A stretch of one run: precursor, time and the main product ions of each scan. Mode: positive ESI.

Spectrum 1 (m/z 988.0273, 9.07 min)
432.184 5
537.332 3
538.153 5
815.536 4
833.522 4
882.556 5
933.650 4
934.538 4
951.598 26
952.559 22
953.549 6
969.600 100
970.535 60

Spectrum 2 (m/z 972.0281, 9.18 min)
432.185 5
522.050 3
844.573 3
866.475 4
867.554 4
935.557 22
936.542 22
936.702 4
937.568 6
953.632 100
954.576 69

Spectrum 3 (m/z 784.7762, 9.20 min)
436.897 40
455.147 47
470.972 100
474.029 43
485.015 41
504.209 41
509.836 34
583.146 37
633.178 56
646.803 57
649.056 50
662.116 56
663.402 56
665.147 37
669.491 38
719.303 43
728.429 50
737.807 57
738.647 63
739.057 43
747.274 82
748.616 88
749.464 42
751.429 53
764.932 54
765.384 61
765.991 36
766.522 45

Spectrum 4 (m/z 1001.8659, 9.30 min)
446.174 5
450.965 3
829.580 5
837.421 5
847.533 4
853.469 6
871.448 6
896.568 7
947.669 6
948.627 6
965.572 23
966.597 23
967.643 5
981.609 5
982.622 5
983.605 100
984.609 50

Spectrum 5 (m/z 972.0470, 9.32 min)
424.066 36
434.907 24
482.428 17
549.178 20
632.084 12
756.022 19
761.359 19
831.491 18
837.451 15
866.180 12
885.015 13
887.372 14
891.615 13
898.029 13
898.179 17
920.747 12
924.154 19
925.827 26
930.059 20
935.037 13
935.531 14
935.756 27
936.391 20
936.681 13
940.368 13
951.466 17
953.538 97
954.584 100

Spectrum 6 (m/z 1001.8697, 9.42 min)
414.970 30
432.936 25
434.925 18
450.998 66
579.135 82
580.182 21
597.122 22
598.099 24
615.180 28
727.272 12
818.443 17
835.429 40
836.373 24
837.471 31
853.451 100
854.452 65
855.435 29
871.433 44
872.358 25
963.535 12
964.537 23
965.610 28
966.443 16
981.236 16
981.598 92
982.570 77
983.595 88
984.636 40

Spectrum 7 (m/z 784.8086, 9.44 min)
336.116 33
360.710 44
377.866 35
436.897 33
439.961 87
482.803 24
494.459 35
545.116 40
552.140 27
560.303 23
601.274 37
603.058 22
648.240 37
652.591 44
670.950 40
684.585 44
695.240 81
703.387 37
711.164 44
736.917 100
737.225 25
746.053 24
748.283 37
750.396 31
755.446 25
765.496 50
766.926 32
775.147 25

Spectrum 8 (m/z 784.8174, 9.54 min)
353.053 31
354.897 38
422.678 56
431.991 59
473.960 36
483.084 31
485.137 35
494.085 43
496.928 100
504.303 31
520.147 35
522.243 42
535.272 42
558.960 47
572.022 38
608.459 57
669.303 33
671.397 36
681.084 40
695.398 51
721.181 84
746.460 43
748.178 34
749.413 35
752.000 33
766.054 71
766.428 37
767.507 30

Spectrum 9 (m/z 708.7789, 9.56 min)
216.928 5
233.094 6
277.127 13
282.930 3
305.079 5
319.080 5
321.019 17
322.063 4
343.041 4
353.053 5
386.929 4
515.184 5
579.167 6
588.295 6
603.209 6
607.116 3
647.321 7
657.992 3
672.700 5
673.293 5
686.142 3
691.364 100
691.955 4
692.265 13
692.468 12

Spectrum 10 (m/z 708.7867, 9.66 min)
255.041 14
264.875 18
269.022 5
276.999 8
282.929 16
303.178 8
321.115 7
322.959 6
332.209 6
367.116 11
397.053 8
400.117 6
465.085 8
470.929 7
512.991 9
574.116 9
579.273 9
587.319 16
603.266 7
636.428 9
681.389 5
683.745 12
688.463 12
688.970 9
690.900 5
691.334 100
692.268 21
706.460 11

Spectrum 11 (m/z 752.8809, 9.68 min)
264.778 15
281.224 13
294.119 12
297.991 24
409.991 13
431.272 19
456.043 25
467.084 30
477.179 14
503.178 28
503.928 18
544.084 18
552.430 15
611.397 16
615.053 12
629.116 21
631.358 22
661.084 16
691.337 25
693.005 29
701.208 13
705.063 28
706.399 17
710.178 12
733.345 21
734.460 18
735.414 100
736.352 51

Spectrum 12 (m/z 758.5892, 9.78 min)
242.959 26
243.959 16
286.928 18
435.065 49
449.928 16
454.944 20
479.053 34
537.135 65
549.147 32
576.334 24
624.179 16
628.303 27
646.334 17
667.090 40
669.741 25
683.039 68
685.179 28
685.373 14
686.178 19
694.428 71
711.428 21
722.898 30
732.365 27
736.272 33
737.584 21
738.519 100
739.428 22
740.335 16

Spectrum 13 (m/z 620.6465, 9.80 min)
225.084 20
233.116 16
244.834 26
276.807 39
277.183 21
297.012 49
305.053 30
307.084 28
321.116 25
366.771 21
376.180 32
395.209 16
416.771 17
493.084 22
515.210 43
516.365 27
539.240 31
549.252 29
561.397 26
576.586 37
600.304 16
600.651 23
602.272 33
602.868 54
602.978 29
603.198 47
603.389 70
604.261 100

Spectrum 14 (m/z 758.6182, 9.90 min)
378.915 31
388.772 37
418.860 22
428.096 35
480.210 26
533.115 21
534.147 21
536.147 26
539.991 23
564.553 39
576.834 20
640.866 48
650.709 23
664.834 41
670.308 22
676.779 18
685.428 27
697.741 16
713.428 22
720.272 23
729.960 23
738.304 17
739.302 100
739.457 42
740.012 37
740.365 17
741.085 35
741.591 16

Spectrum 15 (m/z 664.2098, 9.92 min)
278.116 11
349.866 10
401.178 10
451.272 12
460.990 17
491.428 9
495.030 16
496.226 10
497.084 10
523.272 10
533.959 21
551.246 75
552.146 96
552.293 10
553.116 10
589.195 48
590.149 31
607.267 100
608.305 63
608.847 10
609.347 22
619.331 18
621.240 11
636.709 10
644.377 10
645.073 18
647.158 15
647.352 41

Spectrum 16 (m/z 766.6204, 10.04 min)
235.031 5
239.053 5
261.106 6
278.897 6
289.137 4
291.054 35
299.026 6
299.991 7
329.772 4
335.042 18
342.992 5
352.980 6
362.918 4
425.097 4
451.897 5
467.118 6
469.165 7
573.275 6
579.357 9
638.245 5
661.259 5
684.334 4
705.298 8
747.369 6
748.694 6
749.366 100
750.169 21
750.506 11

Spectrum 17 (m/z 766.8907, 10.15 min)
264.928 4
291.096 15
292.070 4
299.072 3
309.036 3
335.029 9
441.017 3
623.243 5
661.358 4
705.443 6
748.868 5
749.417 100
750.403 27

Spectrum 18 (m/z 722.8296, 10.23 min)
247.108 5
265.021 3
283.085 3
291.143 13
299.019 6
335.062 11
335.969 4
353.021 3
396.976 6
579.180 5
617.321 5
661.303 9
662.366 4
705.378 100
706.347 23

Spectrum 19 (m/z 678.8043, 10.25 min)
247.109 3
291.079 19
335.041 8
535.132 5
573.270 4
617.350 5
660.318 3
660.804 6
661.346 100
662.369 16

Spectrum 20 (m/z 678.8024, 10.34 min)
255.005 4
291.076 16
335.047 6
535.123 6
617.336 3
661.359 100
662.396 17

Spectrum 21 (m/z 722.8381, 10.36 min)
220.962 5
279.006 3
289.107 4
291.096 13
334.924 9
579.143 9
617.298 5
704.536 5
705.363 100
706.288 23
706.415 4

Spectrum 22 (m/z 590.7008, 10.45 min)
291.075 14
292.137 5
335.134 4
358.997 4
447.018 8
448.105 4
485.119 5
573.253 100
574.284 18

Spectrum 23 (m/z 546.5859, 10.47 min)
291.026 5
334.991 4
403.072 16
404.044 4
529.180 100
530.113 32
530.263 4

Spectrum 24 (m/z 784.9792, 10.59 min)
242.959 45
346.865 24
435.032 31
504.116 37
507.117 86
508.178 34
523.196 72
524.176 30
592.241 23
594.397 23
624.241 24
645.211 65
685.300 100
686.327 66
695.022 23
699.340 25
710.304 31
711.404 37
726.282 40
737.063 24
753.490 27
764.485 32
765.070 48
765.420 45
766.210 46
766.459 56
767.425 40
782.526 65

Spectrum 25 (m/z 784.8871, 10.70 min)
270.959 23
309.022 23
374.991 23
386.086 17
451.135 23
465.178 25
504.986 42
510.022 22
523.404 20
569.042 21
570.237 53
685.299 100
689.911 22
699.255 19
700.022 19
700.312 28
706.742 19
709.420 21
710.064 23
716.251 40
717.724 16
721.376 49
738.217 47
738.372 22
764.290 36
765.383 56
766.326 46
774.304 19

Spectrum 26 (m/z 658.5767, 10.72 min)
222.928 3
281.948 9
353.897 3
374.297 6
390.897 4
459.043 4
459.310 4
496.110 8
565.584 4
567.214 9
568.233 4
574.209 4
583.125 6
583.510 3
584.285 83
585.290 24
588.874 7
610.376 6
632.053 4
638.025 6
638.392 9
639.221 9
639.724 9
640.317 100
640.985 14
641.368 64
654.176 3

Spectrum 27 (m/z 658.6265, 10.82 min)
264.967 19
336.053 24
337.804 13
370.968 42
384.680 11
438.023 12
521.441 16
523.053 18
526.022 17
530.116 20
552.177 12
582.554 24
584.054 11
584.350 18
587.990 11
599.147 16
600.303 19
602.796 21
615.834 15
622.459 11
638.356 21
638.945 15
639.458 35
639.986 24
640.267 36
641.268 100
641.383 16
642.338 21

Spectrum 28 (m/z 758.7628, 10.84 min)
226.959 32
242.834 25
285.053 35
326.741 29
362.084 20
374.918 19
376.209 23
500.116 22
503.113 19
513.242 49
530.147 19
577.366 20
602.022 21
637.568 23
674.992 18
682.023 30
689.929 30
692.453 22
710.284 37
710.867 18
711.253 23
736.866 22
738.473 100
739.523 66
740.116 18
740.622 19
749.428 19
756.447 75

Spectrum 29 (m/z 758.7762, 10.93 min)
313.287 59
333.990 27
440.991 27
477.066 57
478.055 28
491.209 36
502.176 31
523.150 73
560.397 47
575.310 59
603.397 37
619.049 32
625.991 45
638.210 29
649.178 37
657.868 33
685.181 35
692.431 36
703.368 55
712.084 49
713.117 42
719.773 65
730.022 39
737.045 45
737.929 41
738.561 38
739.495 100
749.068 39

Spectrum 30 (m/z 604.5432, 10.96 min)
250.994 14
269.272 26
305.109 82
322.178 14
348.991 21
375.049 29
393.022 14
402.897 17
405.959 15
446.928 19
464.991 19
466.928 20
467.184 15
467.709 20
473.209 15
504.995 27
523.303 13
542.053 14
549.339 17
557.813 19
562.147 17
569.124 22
584.553 21
585.268 42
586.358 31
587.269 100
588.136 27
603.003 17

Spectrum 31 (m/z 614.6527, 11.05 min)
177.037 8
220.942 11
315.740 3
362.085 5
390.993 4
407.022 4
415.048 100
416.058 22
465.116 4
506.148 3
596.230 4
597.327 34
598.047 7
598.349 6

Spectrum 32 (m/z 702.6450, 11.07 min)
218.974 8
310.897 9
314.866 10
317.866 15
357.834 8
368.960 7
371.227 10
401.866 10
410.990 10
468.084 7
478.959 9
486.989 8
503.104 100
504.148 23
518.085 7
554.366 8
568.229 7
577.178 7
601.741 7
621.211 8
634.616 15
637.960 8
644.366 9
658.303 9
664.617 14
665.429 14
682.645 69
684.770 7

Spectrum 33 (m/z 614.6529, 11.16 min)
177.021 4
183.053 3
233.022 4
314.146 7
314.996 10
326.991 4
370.709 4
370.935 3
397.039 8
414.988 100
415.977 9
434.928 12
446.178 10
459.148 4
478.959 3
491.053 4
510.272 9
541.194 5
553.046 3
554.064 14
563.678 5
570.210 4
576.553 5
578.241 4
592.887 4
597.120 26
597.368 32

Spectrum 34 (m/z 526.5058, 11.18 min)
220.938 10
256.084 5
283.114 11
294.897 3
309.007 7
314.211 6
318.053 5
327.001 100
328.015 23
352.887 4
363.896 4
391.204 9
392.153 9
393.125 4
427.960 7
440.957 6
466.053 5
489.929 5
506.194 5
508.659 9
509.201 63
509.953 6
510.285 11

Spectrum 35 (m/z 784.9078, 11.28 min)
310.963 55
364.898 49
437.116 52
448.959 62
466.928 53
468.963 51
527.782 63
529.133 62
556.628 41
568.178 40
598.398 44
600.397 50
635.272 60
661.303 42
694.960 46
701.053 44
722.348 73
723.419 45
727.185 40
736.304 40
737.209 89
738.834 47
739.366 48
744.585 62
755.241 51
763.725 48
764.437 46
765.291 100

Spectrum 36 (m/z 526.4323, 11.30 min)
270.147 10
271.116 11
277.084 8
282.897 9
283.232 11
309.084 7
326.985 91
328.021 5
333.022 6
377.241 8
392.027 6
442.022 6
444.955 5
456.991 5
459.284 5
465.121 6
479.709 11
480.303 7
482.240 5
491.180 6
498.050 9
505.932 5
506.428 5
507.959 6
508.862 14
509.130 100
509.898 12
510.133 26

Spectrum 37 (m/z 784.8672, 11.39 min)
233.962 34
262.028 100
263.063 46
475.116 48
492.928 57
496.116 41
502.209 63
505.116 41
528.303 45
541.941 54
552.053 50
576.116 49
648.492 54
652.024 37
681.397 39
699.298 38
711.428 45
721.444 67
722.372 35
736.140 79
737.062 33
738.225 34
739.287 35
744.116 36
747.572 50
762.554 43
764.944 67
767.385 88

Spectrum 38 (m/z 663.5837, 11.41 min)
282.975 3
495.143 13
496.134 5
499.218 6
523.312 4
543.270 100
544.294 48
549.180 5
551.279 15
552.187 10
607.326 21

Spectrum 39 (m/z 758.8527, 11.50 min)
305.772 37
344.959 29
471.990 23
480.959 42
496.246 24
500.053 27
501.178 42
502.053 24
505.097 31
531.304 53
575.397 27
576.435 67
576.779 35
588.042 27
632.335 29
640.179 37
671.835 40
698.334 46
716.303 36
717.179 54
718.365 26
722.900 23
728.835 36
738.557 100
739.264 39
739.559 45
740.266 44
741.439 40

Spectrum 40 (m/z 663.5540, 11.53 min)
291.015 13
336.039 8
445.022 9
490.023 13
495.147 27
496.155 19
499.115 9
500.148 13
519.241 10
523.226 28
523.536 20
543.182 11
549.119 12
551.237 100
552.261 29
559.178 9
607.270 69
608.027 8
608.290 11
621.710 12
628.721 9
629.212 9
643.661 25
644.343 14
645.317 13
646.069 16
647.327 23
661.496 14

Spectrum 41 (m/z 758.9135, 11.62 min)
376.054 31
421.809 41
501.271 39
551.178 28
553.241 33
556.116 50
604.335 44
611.240 38
622.959 27
631.960 37
641.240 34
654.647 28
682.188 43
693.194 30
695.334 34
696.366 27
698.229 67
702.029 27
708.965 46
711.118 54
715.210 42
720.285 44
721.678 32
724.570 48
738.463 63
739.212 32
739.616 100
740.555 55

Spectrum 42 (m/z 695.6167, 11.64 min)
317.272 46
321.794 77
429.959 46
432.022 50
456.023 87
477.803 55
506.227 97
522.522 60
547.303 50
574.428 68
585.147 82
597.367 46
611.928 63
615.963 67
623.526 61
636.522 55
637.198 74
652.336 65
674.930 79
675.216 58
675.586 75
675.999 56
676.312 100
677.348 56
678.244 96
687.098 50
693.336 82
693.531 65

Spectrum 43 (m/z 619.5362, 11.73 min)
601.183 100
602.176 39
603.159 11

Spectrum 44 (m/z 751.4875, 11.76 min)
340.897 17
443.139 32
447.054 19
449.158 35
454.946 15
473.035 100
482.077 16
503.117 16
504.181 21
583.223 25
585.387 30
585.815 24
586.304 19
600.805 18
616.305 16
631.448 72
647.303 15
659.253 18
660.379 19
661.386 94
662.328 73
669.451 19
705.209 36
710.116 17
713.356 16
714.411 43
715.291 18
718.117 18

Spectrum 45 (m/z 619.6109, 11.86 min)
436.975 3
485.069 14
601.222 100
602.202 40
603.224 12

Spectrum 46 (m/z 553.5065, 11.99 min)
268.928 8
279.991 10
313.065 36
368.990 14
370.954 9
392.999 12
402.950 32
403.117 14
405.115 33
418.987 100
419.888 21
420.083 9
434.960 14
450.976 18
456.903 8
460.689 14
495.079 13
497.522 11
502.053 15
516.866 15
524.460 8
531.648 17
533.077 8
534.226 14
535.175 32
536.310 12
536.509 15
537.319 16

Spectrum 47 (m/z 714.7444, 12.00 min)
309.988 6
313.160 3
366.014 5
622.289 4
623.385 7
640.393 84
641.405 27
666.354 5
694.612 8
695.542 7
696.392 100
696.836 5
697.339 45

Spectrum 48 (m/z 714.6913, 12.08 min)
310.021 7
313.220 5
366.003 5
433.179 8
435.077 5
622.286 3
623.403 7
638.453 6
639.886 3
640.351 88
641.350 24
666.273 4
666.523 4
694.469 12
695.498 6
696.396 100
696.874 10
697.403 41

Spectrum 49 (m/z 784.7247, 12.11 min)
354.652 54
436.147 49
473.046 54
504.102 54
522.195 67
527.259 47
599.403 78
613.188 58
645.273 55
656.273 63
695.494 54
701.247 45
709.401 47
717.522 49
720.311 66
721.379 46
722.523 61
734.002 51
735.333 61
735.866 45
736.305 91
738.312 56
747.458 51
754.054 47
759.453 72
765.448 100
767.535 72
781.489 49

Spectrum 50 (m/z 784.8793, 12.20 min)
354.779 47
452.173 24
470.022 38
502.061 69
504.181 95
505.296 29
522.215 59
529.297 25
577.586 41
599.423 100
602.229 30
616.246 42
617.459 28
628.990 39
643.708 50
698.590 26
699.216 27
718.303 30
720.477 24
722.484 36
733.653 24
734.991 27
736.028 28
736.922 42
747.365 47
765.661 40
767.532 53
778.991 31

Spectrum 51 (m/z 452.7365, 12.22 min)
184.189 16
213.834 4
238.909 6
272.124 10
282.022 6
305.053 6
310.074 22
311.115 4
312.196 100
313.198 15
338.022 7
413.999 13
415.209 5
435.173 19

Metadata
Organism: Fungi
Instrument: amaZon X
Preparation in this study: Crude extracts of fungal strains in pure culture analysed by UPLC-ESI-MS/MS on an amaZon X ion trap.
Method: UPLC-ESI-MS/MS, amaZon X
Setting: root endosphere isolate
Material: crude extract of pure fungal culture
Title: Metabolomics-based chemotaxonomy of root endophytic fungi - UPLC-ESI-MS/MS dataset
